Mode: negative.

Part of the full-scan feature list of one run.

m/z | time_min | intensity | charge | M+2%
873.385 | 18.58 | 6.8e5 | - | -
269.959 | 18.58 | 6.3e5 | - | -
683.445 | 18.60 | 9.5e5 | - | -
732.096 | 18.60 | 7.7e5 | - | -
124.002 | 18.63 | 6.6e5 | - | -
547.828 | 18.63 | 6.0e5 | - | -
188.940 | 18.65 | 4.4e7 | 1 | 1
122.968 | 18.65 | 3.4e7 | - | -
100.986 | 18.65 | 1.6e7 | - | -
204.971 | 18.65 | 2.6e6 | - | -
144.976 | 18.65 | 1.9e6 | - | -
802.743 | 18.65 | 1.2e6 | - | -
82.975 | 18.65 | 1.1e6 | - | -
140.978 | 18.65 | 1.0e6 | - | -
206.950 | 18.65 | 8.8e5 | - | -
277.925 | 18.65 | 8.4e5 | - | -
864.726 | 18.65 | 7.8e5 | - | -
163.964 | 18.65 | 7.5e5 | - | -
171.961 | 18.65 | 6.9e5 | - | -
187.956 | 18.65 | 6.3e5 | - | -
94.981 | 18.68 | 2.1e6 | - | -
135.030 | 18.92 | 8.8e5 | - | -
144.976 | 18.95 | 1.2e6 | - | -
89.025 | 18.95 | 6.3e5 | - | -
244.906 | 19.05 | 2.5e6 | 1 | 7
310.878 | 19.05 | 1.8e6 | 1 | 7
350.871 | 19.05 | 1.2e6 | 1 | 5
416.843 | 19.05 | 1.2e6 | 1 | 5
116.929 | 19.05 | 9.2e5 | - | -
178.934 | 19.07 | 1.1e6 | - | -
204.914 | 19.10 | 3.6e6 | 1 | 7
72.970 | 19.15 | 1.1e6 | - | -
326.852 | 19.15 | 8.5e5 | 1 | 14
135.030 | 19.17 | 8.6e5 | - | -
138.942 | 19.20 | 2.3e6 | 1 | 7
182.932 | 19.20 | 1.6e6 | 1 | 6
260.880 | 19.20 | 1.5e6 | - | -
220.888 | 19.25 | 4.0e6 | 1 | 14
342.826 | 19.25 | 7.4e5 | 1 | 22
276.854 | 19.30 | 1.3e6 | 1 | 21
358.800 | 19.30 | 6.7e5 | - | -
116.960 | 19.33 | 6.5e6 | 1 | 7
160.950 | 19.33 | 2.4e6 | - | -
95.986 | 19.33 | 2.0e6 | - | -
139.976 | 19.33 | 2.0e6 | - | -
72.970 | 19.33 | 1.8e6 | - | -
198.906 | 19.33 | 1.5e6 | 1 | 13
236.862 | 19.35 | 2.9e6 | 1 | 22
154.916 | 19.35 | 1.0e6 | - | -
292.828 | 19.43 | 6.0e5 | - | -
116.929 | 19.69 | 6.1e5 | - | -
